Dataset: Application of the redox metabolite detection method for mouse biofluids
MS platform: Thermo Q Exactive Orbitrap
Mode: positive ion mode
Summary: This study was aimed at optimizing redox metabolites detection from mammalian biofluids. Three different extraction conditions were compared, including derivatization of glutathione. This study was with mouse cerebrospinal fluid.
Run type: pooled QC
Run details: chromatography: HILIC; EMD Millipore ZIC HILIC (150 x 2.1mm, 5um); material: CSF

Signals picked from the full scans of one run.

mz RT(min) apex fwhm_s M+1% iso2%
467.548 9.19 3.8e4 12 - -
128.034 9.19 3.8e4 34 - -
123.080 9.19 3.3e4 54 - -
193.122 9.19 3.2e4 30 - -
515.024 9.19 2.8e4 10 - -
244.190 9.19 2.6e4 12 - -
340.000 9.21 5.8e4 13 - -
85.052 9.21 5.5e4 13 - -
112.039 9.21 5.1e4 25 - -
372.024 9.21 3.8e4 9 - -
314.011 9.21 3.7e4 28 - -
281.012 9.21 3.6e4 19 - -
75.031 9.21 2.6e4 12 - -
574.037 9.21 2.6e4 13 - -
507.126 9.24 8.9e4 12 - -
214.986 9.24 7.8e4 30 - -
196.013 9.24 5.7e4 16 - -
415.042 9.24 5.5e4 19 - -
345.077 9.24 5.5e4 18 - -
220.177 9.24 5.2e4 25 - -
186.185 9.24 5.1e4 7 - -
380.336 9.24 3.5e4 10 - -
197.153 9.24 3.1e4 37 - -
175.112 9.24 3.0e4 50 - -
236.112 9.24 2.9e4 69 - -
581.052 9.26 8.5e4 13 - -
406.114 9.26 6.0e4 28 - -
169.986 9.26 5.4e4 10 - -
209.153 9.26 4.7e4 56 - -
532.384 9.26 4.3e4 42 - -
124.040 9.26 4.2e4 36 - -
146.092 9.26 3.7e4 18 - -
223.063 9.26 3.6e4 70 - -
297.057 9.26 3.5e4 33 - -
79.021 9.26 3.3e4 25 - -
332.005 9.26 3.1e4 51 - -
138.091 9.26 2.6e4 50 - -
189.123 9.29 5.7e4 15 - -
340.393 9.29 3.4e4 24 - -
252.123 9.29 3.3e4 52 - -
120.044 9.31 7.3e4 21 - -
405.020 9.31 6.3e4 16 - -
249.108 9.31 6.2e4 36 - -
185.117 9.31 3.6e4 52 - -
99.055 9.31 3.6e4 18 - -
474.004 9.31 3.5e4 12 - -
315.127 9.31 3.5e4 7 - -
80.049 9.31 3.5e4 16 - -
217.107 9.31 2.9e4 16 - -
261.144 9.34 3.7e4 10 - -
366.064 9.34 3.7e4 7 - -
539.162 9.34 3.6e4 15 - -
225.053 9.34 3.6e4 18 - -
173.165 9.34 3.2e4 64 - -
190.050 9.34 3.1e4 47 - -
122.060 9.34 2.9e4 27 - -
203.183 9.34 2.8e4 44 - -
166.097 9.34 2.8e4 25 - -
164.136 9.34 2.5e4 47 - -
252.159 9.34 2.3e4 20 - -
314.146 9.34 2.0e4 21 - -
277.179 9.34 1.9e4 12 - -
133.061 9.36 7.2e4 18 - -
403.304 9.36 4.8e4 33 - -
167.154 9.36 4.3e4 35 - -
278.124 9.36 4.3e4 26 - -
117.102 9.36 4.1e4 34 - -
322.295 9.36 2.9e4 149 - -
145.050 9.36 2.8e4 11 - -
264.090 9.36 2.5e4 10 - -
212.164 9.36 2.3e4 32 - -
87.044 9.36 2.1e4 9 - -
236.977 9.39 8.3e4 20 - -
418.009 9.39 7.4e4 13 - -
190.118 9.39 5.3e4 13 - -
235.969 9.39 5.3e4 24 - -
285.069 9.39 4.3e4 9 - -
289.079 9.39 4.2e4 10 - -
617.029 9.39 3.9e4 11 - -
611.012 9.39 3.6e4 11 - -
229.235 9.39 3.4e4 24 - -
424.362 9.39 3.0e4 24 - -
325.112 9.39 2.3e4 15 - -
397.022 9.41 9.7e4 16 - -
301.998 9.41 4.5e4 16 - -
380.972 9.41 4.4e4 8 - -
155.043 9.41 4.2e4 12 - -
589.031 9.41 3.6e4 10 - -
445.119 9.41 3.3e4 12 - -
339.103 9.41 3.0e4 15 - -
394.027 9.41 2.2e4 11 - -
189.148 9.41 1.9e4 12 - -
256.092 9.44 8.0e4 13 - -
381.079 9.44 7.6e4 12 - -
488.358 9.44 3.6e4 68 - -
268.190 9.44 2.6e4 40 - -
355.068 9.44 2.2e4 26 - -
127.039 9.44 1.9e4 18 - -
398.982 9.46 3.7e4 14 - -
148.025 9.46 3.4e4 67 - -
434.003 9.46 3.1e4 14 - -
605.026 9.46 3.0e4 9 - -
361.085 9.46 2.7e4 13 - -
188.129 9.46 2.3e4 36 - -
686.199 9.46 2.3e4 41 - -
448.349 9.46 2.3e4 24 - -
240.142 9.46 2.0e4 32 - -
275.258 9.46 1.8e4 23 - -
158.118 9.46 1.7e4 9 - -
277.994 9.49 4.6e4 21 - -
116.107 9.49 2.9e4 23 - -
241.154 9.49 2.3e4 47 - -
305.268 9.49 2.0e4 33 - -
169.170 9.49 2.0e4 14 - -
103.955 9.49 1.7e4 21 - -
428.994 9.51 3.5e4 14 - -
415.211 9.51 3.1e4 38 - -
280.027 9.51 2.6e4 20 - -
336.310 9.51 2.2e4 15 - -
471.105 9.51 2.0e4 14 - -
173.154 9.54 2.9e4 36 - -
248.016 9.54 2.9e4 24 - -
230.140 9.54 2.6e4 23 - -
140.118 9.54 2.5e4 38 - -
362.211 9.54 2.4e4 20 - -
633.024 9.54 2.3e4 12 - -
128.071 9.54 2.3e4 49 - -
213.185 9.54 2.0e4 30 - -
355.284 9.54 1.6e4 32 - -
436.342 9.56 9.0e4 90 31 -
384.114 9.56 8.2e4 17 - -
448.363 9.56 7.5e4 130 32 -
213.048 9.56 5.9e4 23 - -
414.005 9.56 4.9e4 15 - -
521.380 9.56 4.0e4 20 - -
435.300 9.56 3.5e4 63 - -
126.055 9.56 3.5e4 48 - -
557.246 9.56 3.4e4 21 - -
156.138 9.56 3.2e4 68 - -
332.999 9.56 3.2e4 24 - -
183.149 9.56 3.1e4 64 - -
215.035 9.56 2.9e4 18 - -
74.099 9.56 2.8e4 21 - -
127.112 9.56 2.7e4 52 - -
242.077 9.56 2.5e4 9 - -
380.336 9.56 2.3e4 36 - -
225.196 9.56 2.2e4 11 - -
181.008 9.56 2.2e4 30 - -
649.020 9.56 2.0e4 12 - -
614.482 9.56 2.0e4 14 - -
172.141 9.56 1.9e4 12 - -
322.076 9.56 1.7e4 8 - -
526.431 9.59 2.6e4 45 - -
203.223 9.59 2.5e4 32 - -
180.110 9.59 2.4e4 39 - -
280.162 9.59 2.3e4 36 - -
182.024 9.59 2.2e4 38 - -
476.198 9.59 2.0e4 29 - -
247.226 9.59 1.9e4 14 - -
249.095 9.61 6.4e4 14 - -
170.129 9.61 3.7e4 30 - -
416.373 9.61 3.6e4 98 - -
220.182 9.61 2.8e4 49 - -
121.040 9.61 2.7e4 45 - -
125.038 9.61 2.6e4 56 - -
202.069 9.61 2.2e4 15 - -
539.163 9.61 2.1e4 27 - -
110.071 9.61 1.9e4 20 - -
238.180 9.61 1.8e4 20 - -
185.165 9.61 1.7e4 14 - -
242.985 9.64 5.9e4 20 - -
493.349 9.64 3.3e4 33 - -
150.112 9.64 3.2e4 50 - -
145.170 9.64 2.7e4 38 - -
390.064 9.64 2.3e4 11 - -
217.107 9.64 2.2e4 29 - -
225.071 9.64 2.0e4 36 - -
512.415 9.64 1.9e4 27 - -
422.337 9.64 1.6e4 15 - -
153.071 9.66 4.2e4 17 - -
261.121 9.66 2.8e4 35 - -
243.965 9.66 2.7e4 15 - -
444.331 9.66 2.7e4 50 - -
237.169 9.66 2.5e4 39 - -
223.096 9.66 2.4e4 12 - -
460.269 9.66 1.8e4 26 - -
127.050 9.66 1.7e4 21 - -
196.126 9.66 1.6e4 9 - -
156.149 9.66 1.5e4 11 - -
110.057 9.69 9.1e4 17 - -
150.014 9.69 5.7e4 14 - -
263.073 9.69 5.6e4 24 - -
230.006 9.69 4.7e4 21 - -
198.038 9.69 4.5e4 14 - -
250.051 9.69 4.1e4 24 - -
361.365 9.69 3.5e4 33 - -
139.075 9.69 2.4e4 47 - -
400.253 9.69 2.3e4 9 - -
176.055 9.69 2.3e4 20 - -
129.091 9.69 1.8e4 8 - -
156.102 9.69 1.7e4 23 - -
350.071 9.71 3.4e4 21 - -
89.055 9.71 3.2e4 14 - -
140.126 9.71 2.9e4 85 - -
304.064 9.71 2.8e4 24 - -
88.039 9.71 2.6e4 14 - -
159.157 9.71 2.1e4 24 - -
154.021 9.71 2.1e4 6 - -
278.268 9.71 2.1e4 37 - -
107.065 9.71 2.1e4 11 - -
476.321 9.71 1.6e4 20 - -
258.980 9.74 2.7e4 20 - -
141.139 9.76 2.8e4 48 - -
144.927 9.76 1.9e4 18 - -
372.065 9.76 1.9e4 20 - -
202.922 9.76 1.8e4 17 - -
158.081 9.76 1.6e4 15 - -
350.326 9.79 3.2e4 54 - -
318.079 9.79 3.1e4 33 - -
72.081 9.79 2.5e4 77 - -
120.089 9.79 1.6e4 18 - -
285.069 9.81 8.8e4 15 - -
505.069 9.81 6.5e4 14 - -
214.059 9.81 3.5e4 12 - -
472.339 9.81 2.7e4 30 - -
252.123 9.81 2.5e4 30 - -
180.044 9.81 2.3e4 23 - -
157.028 9.81 1.6e4 8 - -
193.159 9.81 1.6e4 14 - -
196.980 9.84 6.2e4 27 - -
183.019 9.84 4.0e4 9 - -
508.072 9.84 3.5e4 11 - -
225.196 9.84 2.7e4 22 - -
250.000 9.84 2.4e4 12 - -
122.096 9.84 2.3e4 26 - -
760.218 9.84 2.2e4 15 - -
340.971 9.84 2.1e4 14 - -
96.957 9.84 2.0e4 15 - -
181.122 9.84 2.0e4 27 - -
252.159 9.84 1.9e4 15 - -
75.093 9.84 1.8e4 24 - -
222.097 9.84 1.8e4 20 - -
193.008 9.86 7.7e4 51 - -
278.012 9.86 2.9e4 20 - -
92.046 9.86 2.8e4 15 - -
464.143 9.86 2.8e4 26 - -
206.055 9.86 2.2e4 12 - -
322.076 9.86 2.2e4 16 - -
109.101 9.86 2.1e4 24 - -
137.096 9.86 2.0e4 20 - -
203.143 9.86 1.9e4 33 - -
136.060 9.89 6.4e4 14 - -
198.014 9.89 3.1e4 24 - -
293.989 9.89 2.9e4 30 - -
452.010 9.89 2.8e4 36 - -
157.122 9.89 2.7e4 43 - -
397.028 9.89 2.5e4 32 - -
132.102 9.89 2.5e4 44 - -
166.046 9.89 2.2e4 26 - -
289.273 9.89 2.2e4 21 - -
118.050 9.89 2.1e4 26 - -
121.045 9.89 1.9e4 9 - -
198.112 9.89 1.8e4 30 - -
683.024 9.91 4.0e4 37 - -
115.123 9.91 2.5e4 61 - -
291.252 9.91 1.7e4 12 - -
113.071 9.94 3.1e4 19 - -
116.071 9.94 2.8e4 23 - -
320.989 9.94 2.5e4 11 - -
159.065 9.94 2.3e4 18 - -
141.066 9.94 1.9e4 26 - -
182.009 9.94 1.8e4 17 - -
173.021 9.96 6.6e4 15 - -
195.003 9.96 4.9e4 13 - -
600.519 9.96 3.1e4 20 - -
131.118 9.96 2.4e4 38 - -
207.061 9.96 2.2e4 14 - -
464.373 9.99 9.3e4 121 33 -
210.196 9.99 9.1e4 73 - -
111.092 9.99 8.8e4 73 - -
321.092 9.99 7.5e4 22 - -
492.404 9.99 4.9e4 74 - -
473.189 9.99 4.8e4 15 - -
358.981 9.99 4.6e4 57 - -
602.955 9.99 4.4e4 27 - -
216.985 9.99 3.7e4 11 - -
580.322 9.99 2.6e4 53 - -
116.107 9.99 2.6e4 16 - -
244.190 9.99 2.5e4 35 - -
125.107 9.99 2.4e4 43 - -
665.014 9.99 2.3e4 12 - -
364.978 9.99 2.1e4 15 - -
247.226 9.99 2.1e4 17 - -
184.181 10.01 6.0e4 73 - -
444.989 10.01 3.2e4 35 - -
263.111 10.01 3.1e4 15 - -
332.045 10.01 3.0e4 9 - -
436.959 10.01 2.9e4 17 - -
520.435 10.01 2.3e4 31 - -
181.122 10.01 2.2e4 10 - -
477.080 10.01 2.1e4 19 - -
169.086 10.01 1.8e4 8 - -
312.227 10.01 1.7e4 13 - -
169.170 10.01 1.6e4 10 - -
573.491 10.05 4.7e4 40 - -
476.394 10.05 4.4e4 71 - -
379.018 10.05 3.9e4 25 - -
626.030 10.05 3.9e4 11 - -
320.061 10.05 3.1e4 19 - -
190.972 10.05 2.8e4 39 - -
394.352 10.05 2.5e4 44 - -
128.034 10.05 2.5e4 15 - -
189.148 10.05 2.3e4 27 - -
239.128 10.05 2.2e4 33 - -
176.001 10.05 2.1e4 32 - -
428.083 10.05 1.6e4 9 - -
407.269 10.09 9.1e4 130 - -
367.012 10.09 6.5e4 34 - -
463.000 10.09 6.2e4 29 - -
223.119 10.09 6.2e4 17 - -
253.103 10.09 4.0e4 26 - -
677.007 10.09 3.8e4 27 - -
429.012 10.09 3.4e4 15 - -
224.076 10.09 3.4e4 21 - -
110.071 10.09 3.1e4 13 - -
168.123 10.09 3.1e4 65 - -
448.349 10.09 1.9e4 18 - -
245.113 10.09 1.8e4 9 - -
401.000 10.12 7.6e4 29 - -
234.025 10.12 5.5e4 13 - -
337.000 10.12 4.6e4 23 - -
269.044 10.12 4.6e4 42 - -
272.007 10.12 3.6e4 35 - -
342.997 10.12 3.3e4 26 - -
253.066 10.12 3.3e4 44 - -
447.023 10.12 3.3e4 23 - -
376.054 10.12 2.8e4 11 - -
362.015 10.12 2.7e4 18 - -
414.977 10.12 2.7e4 18 - -
235.056 10.16 9.6e4 38 - -
216.014 10.16 9.5e4 13 - -
132.077 10.16 8.4e4 18 - -
385.022 10.16 7.8e4 26 - -
251.034 10.16 7.8e4 39 - -
320.108 10.16 7.1e4 15 - -
298.101 10.16 6.1e4 11 - -
205.082 10.16 3.5e4 9 - -
274.040 10.16 3.2e4 26 - -
332.005 10.16 2.9e4 11 - -
481.011 10.20 5.7e4 21 - -
487.028 10.20 5.2e4 24 - -
423.008 10.20 3.7e4 26 - -
215.016 10.20 3.7e4 28 - -
149.064 10.20 3.4e4 37 - -
256.102 10.20 3.2e4 18 - -
695.018 10.20 2.8e4 11 - -
441.018 10.23 9.4e4 25 - -
545.460 10.23 8.3e4 68 - -
459.029 10.23 6.6e4 21 - -
270.982 10.23 5.7e4 32 - -
337.087 10.23 5.4e4 29 - -
211.019 10.23 4.5e4 35 - -
176.067 10.23 4.2e4 13 - -
612.181 10.23 3.2e4 27 - -
661.031 10.23 3.1e4 26 - -
211.064 10.23 3.0e4 18 - -
159.149 10.23 2.9e4 64 - -
252.972 10.23 2.8e4 51 - -
136.062 10.23 2.8e4 18 - -
381.078 10.23 2.7e4 13 - -
126.055 10.23 2.5e4 39 - -
289.273 10.23 1.8e4 9 - -
382.989 10.27 8.8e4 35 - -
284.196 10.27 8.3e4 118 - -
256.030 10.27 7.2e4 31 - -
231.011 10.27 7.0e4 15 - -
188.053 10.27 3.9e4 23 - -
167.154 10.27 3.4e4 20 - -
322.076 10.27 3.1e4 11 - -
332.045 10.27 2.8e4 11 - -
226.097 10.27 2.7e4 11 - -
437.345 10.27 2.7e4 26 - -
570.456 10.27 1.9e4 13 - -
188.129 10.27 1.8e4 15 - -
182.165 10.31 8.3e4 79 - -
191.066 10.31 7.8e4 28 - -
231.097 10.31 4.6e4 15 - -
275.087 10.31 3.4e4 36 - -
685.202 10.31 2.7e4 67 - -
180.110 10.31 2.6e4 15 - -
349.087 10.31 2.5e4 20 - -
155.118 10.31 2.4e4 33 - -
164.136 10.31 2.4e4 18 - -
186.149 10.31 2.3e4 20 - -
220.182 10.31 2.3e4 15 - -
190.050 10.31 2.3e4 13 - -
118.086 10.31 2.2e4 20 - -
121.040 10.31 2.0e4 31 - -
149.071 10.31 1.9e4 11 - -
233.014 10.31 1.9e4 9 - -
